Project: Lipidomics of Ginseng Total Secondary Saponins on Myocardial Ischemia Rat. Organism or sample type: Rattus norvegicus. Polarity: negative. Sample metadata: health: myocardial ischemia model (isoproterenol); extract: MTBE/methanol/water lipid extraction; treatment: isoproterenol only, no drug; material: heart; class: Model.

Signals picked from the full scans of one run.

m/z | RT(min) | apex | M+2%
864.454 | 11.43 | 4.9e3 | -
442.733 | 11.43 | 4.5e3 | -
864.527 | 11.43 | 4.3e3 | -
1089.431 | 11.43 | 3.3e3 | -
864.608 | 11.43 | 2.5e3 | -
864.590 | 11.43 | 2.3e3 | -
864.635 | 11.43 | 2.3e3 | -
864.617 | 11.43 | 2.2e3 | -
864.689 | 11.43 | 2.0e3 | -
863.195 | 11.43 | 1.8e3 | -
863.869 | 11.43 | 1.8e3 | -
863.155 | 11.43 | 1.6e3 | -
863.904 | 11.43 | 1.6e3 | -
863.108 | 11.43 | 1.5e3 | -
864.788 | 11.43 | 1.5e3 | -
863.820 | 11.43 | 1.5e3 | -
864.936 | 11.43 | 1.3e3 | -
863.073 | 11.43 | 1.3e3 | -
864.039 | 11.43 | 1.2e3 | -
864.954 | 11.43 | 1.2e3 | -
863.032 | 11.43 | 1.1e3 | -
864.213 | 11.43 | 1.0e3 | -
862.828 | 11.43 | 8.9e2 | -
655.159 | 11.45 | 5.3e3 | -
826.538 | 11.45 | 2.7e3 | -
431.736 | 11.45 | 2.4e3 | -
863.738 | 11.45 | 2.1e3 | -
863.711 | 11.45 | 2.0e3 | -
806.413 | 11.45 | 1.8e3 | -
863.785 | 11.45 | 1.8e3 | -
863.140 | 11.45 | 1.8e3 | -
863.857 | 11.45 | 1.7e3 | -
863.846 | 11.45 | 1.6e3 | -
863.891 | 11.45 | 1.5e3 | -
864.074 | 11.45 | 1.4e3 | -
902.356 | 11.45 | 1.1e3 | -
862.991 | 11.45 | 1.1e3 | -
762.508 | 11.46 | 4.4e3 | -
937.520 | 11.46 | 3.5e3 | -
786.509 | 11.46 | 3.0e3 | -
942.642 | 11.46 | 2.2e3 | -
862.944 | 11.46 | 1.3e3 | -
864.770 | 11.46 | 1.0e3 | -
864.171 | 11.46 | 9.8e2 | -
862.718 | 11.46 | 9.0e2 | -
564.404 | 11.48 | 7.7e3 | -
909.490 | 11.48 | 6.9e3 | -
863.747 | 11.48 | 2.1e3 | -
863.092 | 11.48 | 2.0e3 | -
863.809 | 11.48 | 1.8e3 | -
863.793 | 11.48 | 1.8e3 | -
863.948 | 11.48 | 1.7e3 | -
863.961 | 11.48 | 1.6e3 | -
862.847 | 11.48 | 1.3e3 | -
924.416 | 11.48 | 1.3e3 | -
886.421 | 11.48 | 1.0e3 | -
867.519 | 11.50 | 1.4e4 | -
862.956 | 11.50 | 1.5e3 | -
885.492 | 11.52 | 5.1e3 | -
949.521 | 11.52 | 4.9e3 | -
863.702 | 11.52 | 2.4e3 | -
862.904 | 11.52 | 1.3e3 | -
864.081 | 11.52 | 1.2e3 | -
865.243 | 11.52 | 1.2e3 | -
863.307 | 11.54 | 2.1e3 | -
863.172 | 11.54 | 1.5e3 | -
864.726 | 11.54 | 1.4e3 | -
862.920 | 11.54 | 1.1e3 | -
864.109 | 11.54 | 1.1e3 | -
864.970 | 11.54 | 9.8e2 | -
927.538 | 11.55 | 1.3e4 | 18
863.199 | 11.55 | 1.0e3 | -
828.517 | 11.57 | 8.9e3 | -
845.507 | 11.57 | 7.2e3 | -
593.406 | 11.57 | 5.0e3 | -
864.465 | 11.57 | 3.8e3 | -
864.456 | 11.57 | 2.6e3 | -
872.454 | 11.57 | 2.6e3 | -
832.461 | 11.57 | 1.7e3 | -
866.556 | 11.57 | 1.3e3 | -
863.034 | 11.57 | 7.5e2 | -
899.506 | 11.59 | 1.2e4 | -
890.503 | 11.59 | 1.1e4 | -
854.497 | 11.59 | 4.9e3 | -
767.487 | 11.59 | 4.9e3 | -
568.362 | 11.59 | 2.0e3 | -
971.450 | 11.59 | 1.6e3 | -
863.809 | 11.59 | 1.1e3 | -
814.502 | 11.61 | 9.8e3 | -
804.472 | 11.61 | 4.1e3 | -
744.491 | 11.61 | 2.4e3 | -
914.506 | 11.61 | 2.1e3 | -
871.450 | 11.63 | 5.4e3 | -
948.508 | 11.63 | 3.1e3 | -
905.519 | 11.63 | 2.4e3 | -
424.734 | 11.63 | 1.0e3 | -
861.488 | 11.65 | 3.8e3 | -
742.500 | 11.68 | 8.3e3 | -
627.408 | 11.68 | 4.1e3 | -
426.788 | 11.68 | 3.4e3 | -
600.390 | 11.68 | 2.9e3 | -
905.477 | 11.68 | 2.7e3 | -
717.478 | 11.68 | 2.0e3 | -
914.710 | 11.70 | 1.2e4 | -
939.708 | 11.70 | 8.5e3 | -
574.451 | 11.70 | 8.1e3 | -
788.525 | 11.70 | 4.9e3 | -
413.279 | 11.70 | 4.8e3 | -
1003.688 | 11.70 | 2.5e3 | -
529.371 | 11.72 | 1.0e4 | -
665.427 | 11.72 | 6.6e3 | -
434.766 | 11.74 | 1.3e4 | -
949.671 | 11.74 | 9.2e3 | -
719.534 | 11.74 | 9.0e3 | -
479.356 | 11.74 | 8.8e3 | -
901.440 | 11.74 | 6.7e3 | -
557.383 | 11.74 | 6.6e3 | -
989.674 | 11.74 | 3.4e3 | -
941.743 | 11.74 | 3.3e3 | -
925.497 | 11.74 | 2.9e3 | -
865.535 | 11.74 | 2.8e3 | -
939.726 | 11.74 | 2.8e3 | -
865.350 | 11.74 | 1.7e3 | -
601.254 | 11.75 | 1.3e4 | -
937.521 | 11.75 | 1.0e4 | -
837.468 | 11.75 | 8.7e3 | -
714.507 | 11.75 | 8.0e3 | -
431.747 | 11.75 | 7.6e3 | -
798.529 | 11.75 | 7.5e3 | -
861.466 | 11.75 | 7.0e3 | -
575.393 | 11.75 | 6.4e3 | -
915.516 | 11.75 | 6.1e3 | -
784.493 | 11.75 | 5.8e3 | -
911.484 | 11.75 | 5.5e3 | -
500.278 | 11.75 | 5.4e3 | -
947.505 | 11.75 | 5.4e3 | -
951.538 | 11.75 | 4.8e3 | -
913.501 | 11.75 | 4.5e3 | -
529.388 | 11.75 | 4.5e3 | -
767.487 | 11.75 | 4.4e3 | -
819.497 | 11.75 | 3.9e3 | -
480.310 | 11.75 | 3.7e3 | -
927.524 | 11.75 | 3.2e3 | -
864.366 | 11.75 | 2.0e3 | -
953.555 | 11.75 | 2.0e3 | -
865.411 | 11.75 | 1.7e3 | -
870.591 | 11.75 | 1.2e3 | -
869.719 | 11.77 | 1.4e4 | -
530.354 | 11.77 | 1.2e4 | -
790.539 | 11.77 | 9.9e3 | -
955.471 | 11.77 | 9.0e3 | -
735.521 | 11.77 | 8.9e3 | -
782.017 | 11.77 | 8.3e3 | -
747.567 | 11.77 | 8.1e3 | -
529.351 | 11.77 | 7.9e3 | -
1151.708 | 11.77 | 6.7e3 | -
946.490 | 11.77 | 5.1e3 | -
865.465 | 11.77 | 4.9e3 | -
868.722 | 11.77 | 4.5e3 | -
574.397 | 11.77 | 4.2e3 | -
505.351 | 11.77 | 3.9e3 | -
475.360 | 11.77 | 3.8e3 | -
544.350 | 11.77 | 3.3e3 | -
1023.459 | 11.77 | 3.2e3 | -
865.573 | 11.77 | 3.1e3 | -
719.486 | 11.77 | 2.7e3 | -
867.487 | 11.77 | 1.8e3 | -
863.726 | 11.77 | 1.2e3 | -
409.759 | 11.79 | 1.0e4 | -
913.726 | 11.79 | 9.1e3 | -
724.506 | 11.79 | 8.8e3 | -
549.357 | 11.79 | 6.4e3 | -
545.346 | 11.79 | 6.4e3 | -
553.337 | 11.79 | 6.2e3 | -
871.494 | 11.79 | 1.6e3 | -
891.516 | 11.81 | 8.1e3 | -
519.373 | 11.81 | 6.6e3 | -
740.525 | 11.81 | 3.7e3 | -
949.508 | 11.81 | 3.4e3 | -
861.490 | 11.81 | 2.7e3 | -
440.758 | 11.81 | 1.7e3 | -
871.551 | 11.82 | 3.9e3 | -
966.549 | 11.84 | 7.6e3 | -
916.534 | 11.84 | 3.6e3 | -
968.668 | 11.84 | 2.5e3 | -
888.532 | 11.84 | 2.0e3 | -
717.478 | 11.84 | 2.0e3 | -
925.579 | 11.84 | 1.9e3 | -
826.515 | 11.84 | 1.7e3 | -
905.478 | 11.86 | 1.2e4 | 14
823.493 | 11.86 | 5.6e3 | -
918.494 | 11.86 | 3.9e3 | -
805.409 | 11.86 | 3.6e3 | -
827.461 | 11.86 | 2.1e3 | -
796.501 | 11.86 | 2.1e3 | -
821.534 | 11.88 | 1.4e4 | -
907.535 | 11.88 | 1.3e4 | -
748.514 | 11.88 | 5.6e3 | -
863.437 | 11.88 | 2.3e3 | -
828.477 | 11.88 | 1.8e3 | -
856.571 | 11.90 | 3.0e3 | -
901.523 | 11.90 | 2.1e3 | -
853.460 | 11.90 | 1.4e3 | -
1010.536 | 11.91 | 9.5e3 | -
891.550 | 11.91 | 5.2e3 | -
864.532 | 11.91 | 4.5e3 | -
437.285 | 11.91 | 3.1e3 | -
677.497 | 11.91 | 2.5e3 | -
791.490 | 11.91 | 2.5e3 | -
810.507 | 11.93 | 1.4e4 | -
760.492 | 11.93 | 9.9e3 | -
832.513 | 11.93 | 4.7e3 | -
875.599 | 11.93 | 3.6e3 | -
868.551 | 11.93 | 3.1e3 | -
428.759 | 11.95 | 9.6e3 | -
871.548 | 11.95 | 4.6e3 | -
839.505 | 11.95 | 3.9e3 | -
942.494 | 11.95 | 1.4e3 | -
836.543 | 11.97 | 1.1e4 | -
901.504 | 11.97 | 9.4e3 | -
412.272 | 11.97 | 5.8e3 | -
865.452 | 11.97 | 1.8e3 | -
922.482 | 11.99 | 3.7e3 | -
669.449 | 11.99 | 3.5e3 | -
951.521 | 12.01 | 1.1e4 | -
441.766 | 12.01 | 9.7e3 | -
400.272 | 12.01 | 7.8e3 | -
909.549 | 12.01 | 7.7e3 | -
667.442 | 12.02 | 8.8e3 | -
763.560 | 12.02 | 7.9e3 | -
695.465 | 12.02 | 5.3e3 | -
824.523 | 12.02 | 3.6e3 | -
902.525 | 12.02 | 1.8e3 | -
786.487 | 12.02 | 1.6e3 | -
986.535 | 12.04 | 1.3e4 | -
927.520 | 12.04 | 8.3e3 | -
867.549 | 12.04 | 7.9e3 | -
719.487 | 12.04 | 6.3e3 | -
850.491 | 12.04 | 5.6e3 | -
791.542 | 12.04 | 4.5e3 | -
934.522 | 12.04 | 4.0e3 | -
850.675 | 12.04 | 3.9e3 | -
850.694 | 12.04 | 3.2e3 | -
850.310 | 12.04 | 2.0e3 | -
889.570 | 12.04 | 1.9e3 | -
850.135 | 12.04 | 1.5e3 | -
851.723 | 12.04 | 1.1e3 | -
758.497 | 12.06 | 1.1e4 | -
429.766 | 12.06 | 6.8e3 | -
863.565 | 12.06 | 1.3e3 | -
962.536 | 12.08 | 9.4e3 | -
820.513 | 12.08 | 7.6e3 | -
843.550 | 12.08 | 7.3e3 | -
910.521 | 12.08 | 3.6e3 | -
740.524 | 12.08 | 2.9e3 | -
841.499 | 12.10 | 1.3e4 | -
413.285 | 12.10 | 1.1e4 | -
766.538 | 12.10 | 9.7e3 | -
808.512 | 12.10 | 9.6e3 | -
816.531 | 12.10 | 9.1e3 | -
821.533 | 12.10 | 7.9e3 | -
927.595 | 12.10 | 4.4e3 | -
860.582 | 12.10 | 3.7e3 | -
856.549 | 12.10 | 3.4e3 | -
719.466 | 12.10 | 3.2e3 | -
846.529 | 12.10 | 2.5e3 | -
826.270 | 12.10 | 1.4e3 | -
813.490 | 12.11 | 9.8e3 | -
712.492 | 12.11 | 7.7e3 | -
784.512 | 12.11 | 6.7e3 | -
927.537 | 12.11 | 4.5e3 | -
843.539 | 12.13 | 8.0e3 | -
851.619 | 12.13 | 4.2e3 | -
851.480 | 12.13 | 3.6e3 | -
850.253 | 12.13 | 2.6e3 | -
425.285 | 12.15 | 1.2e4 | -
879.515 | 12.15 | 9.1e3 | -
840.531 | 12.15 | 8.6e3 | -
867.550 | 12.15 | 7.8e3 | -
851.602 | 12.15 | 4.0e3 | -
851.471 | 12.15 | 3.2e3 | -
747.301 | 12.15 | 3.1e3 | -
850.806 | 12.15 | 2.9e3 | -
851.463 | 12.15 | 2.6e3 | -
850.916 | 12.15 | 2.4e3 | -
851.706 | 12.15 | 2.4e3 | -
851.690 | 12.15 | 2.3e3 | -
850.825 | 12.15 | 2.3e3 | -
851.436 | 12.15 | 2.1e3 | -
851.663 | 12.15 | 2.0e3 | -
850.855 | 12.15 | 1.9e3 | -
850.270 | 12.15 | 1.7e3 | -
850.293 | 12.15 | 1.6e3 | -
847.533 | 12.17 | 8.8e3 | -
748.544 | 12.17 | 8.5e3 | -
737.536 | 12.17 | 8.0e3 | -
823.550 | 12.17 | 6.9e3 | -
748.598 | 12.17 | 5.7e3 | -
831.527 | 12.17 | 4.7e3 | -
850.350 | 12.17 | 3.1e3 | -
747.831 | 12.17 | 2.9e3 | -
747.817 | 12.17 | 2.8e3 | -
747.798 | 12.17 | 2.5e3 | -
747.804 | 12.17 | 2.4e3 | -
747.844 | 12.17 | 2.1e3 | -
747.246 | 12.17 | 1.7e3 | -
425.772 | 12.17 | 1.5e3 | -
764.554 | 12.18 | 1.2e4 | -
869.555 | 12.18 | 8.8e3 | -
806.494 | 12.18 | 7.6e3 | -
747.824 | 12.18 | 2.5e3 | -
797.533 | 12.20 | 8.8e3 | -
822.527 | 12.20 | 8.7e3 | -
838.560 | 12.20 | 8.2e3 | -
838.538 | 12.20 | 4.7e3 | -
747.267 | 12.20 | 2.2e3 | -
740.492 | 12.22 | 1.2e4 | -
713.473 | 12.22 | 1.1e4 | -
944.563 | 12.22 | 1.1e4 | -
810.564 | 12.22 | 6.4e3 | -
902.515 | 12.22 | 5.2e3 | -
856.510 | 12.23 | 6.6e3 | -
671.465 | 12.25 | 1.3e4 | -
920.564 | 12.25 | 7.6e3 | -
843.550 | 12.27 | 1.3e4 | -
821.534 | 12.27 | 1.0e4 | -
816.531 | 12.27 | 9.7e3 | -
826.760 | 12.27 | 5.2e3 | -
826.769 | 12.27 | 4.9e3 | -
826.785 | 12.27 | 4.8e3 | -
759.517 | 12.27 | 4.4e3 | -
826.227 | 12.27 | 3.8e3 | -
826.851 | 12.27 | 3.1e3 | -
826.034 | 12.27 | 2.6e3 | -
826.251 | 12.27 | 2.4e3 | -
442.780 | 12.28 | 1.1e4 | -
953.536 | 12.28 | 1.1e4 | -
827.589 | 12.28 | 5.8e3 | -
826.284 | 12.28 | 5.3e3 | -
827.469 | 12.28 | 4.6e3 | -
826.801 | 12.28 | 4.1e3 | -
826.843 | 12.28 | 4.0e3 | -
697.481 | 12.28 | 3.9e3 | -
885.834 | 12.28 | 3.3e3 | -
885.764 | 12.28 | 3.0e3 | -
826.195 | 12.28 | 2.8e3 | -
885.218 | 12.28 | 2.2e3 | -
887.603 | 12.28 | 1.7e3 | -
826.943 | 12.30 | 1.9e3 | -
760.513 | 12.32 | 1.2e4 | -
792.532 | 12.33 | 6.1e3 | -
803.691 | 12.33 | 4.2e3 | -
802.244 | 12.33 | 3.1e3 | -
864.573 | 12.35 | 7.8e3 | -
803.780 | 12.35 | 2.8e3 | -
802.776 | 12.35 | 2.8e3 | -
803.749 | 12.35 | 2.5e3 | -
580.494 | 12.36 | 1.1e4 | -
405.264 | 12.36 | 8.1e3 | -
801.507 | 12.36 | 5.0e3 | -
743.543 | 12.36 | 4.3e3 | -
828.426 | 12.36 | 3.7e3 | -
802.261 | 12.36 | 3.0e3 | -
812.499 | 12.38 | 8.6e3 | -
748.499 | 12.38 | 4.3e3 | -
829.644 | 12.38 | 4.3e3 | -
828.780 | 12.38 | 2.5e3 | -
806.494 | 12.40 | 1.4e4 | -
862.597 | 12.40 | 1.2e4 | -
768.554 | 12.40 | 1.2e4 | -
818.546 | 12.40 | 8.7e3 | -
815.505 | 12.40 | 3.6e3 | -
828.319 | 12.40 | 2.4e3 | -
838.514 | 12.41 | 6.7e3 | -
923.503 | 12.43 | 4.7e3 | -
841.520 | 12.45 | 1.2e4 | -
740.490 | 12.45 | 1.1e4 | -
908.563 | 12.45 | 7.1e3 | -
748.569 | 12.45 | 6.0e3 | -
871.569 | 12.46 | 8.9e3 | -
866.591 | 12.46 | 8.8e3 | -
816.551 | 12.46 | 2.6e3 | -
764.455 | 12.46 | 1.5e3 | -
406.290 | 12.48 | 1.3e4 | -
880.566 | 12.48 | 1.2e4 | -
713.473 | 12.48 | 8.5e3 | -
850.560 | 12.48 | 6.2e3 | -
439.301 | 12.50 | 1.4e4 | -
868.562 | 12.50 | 1.2e4 | -
762.565 | 12.50 | 9.1e3 | -
775.549 | 12.50 | 7.7e3 | -
774.550 | 12.50 | 5.2e3 | -
930.623 | 12.50 | 4.7e3 | -
854.510 | 12.50 | 2.6e3 | -
878.801 | 12.50 | 2.4e3 | -
879.682 | 12.50 | 2.0e3 | -
923.581 | 12.51 | 1.4e4 | -
647.465 | 12.51 | 1.1e4 | -
803.196 | 12.51 | 9.5e3 | -
904.606 | 12.51 | 8.3e3 | -
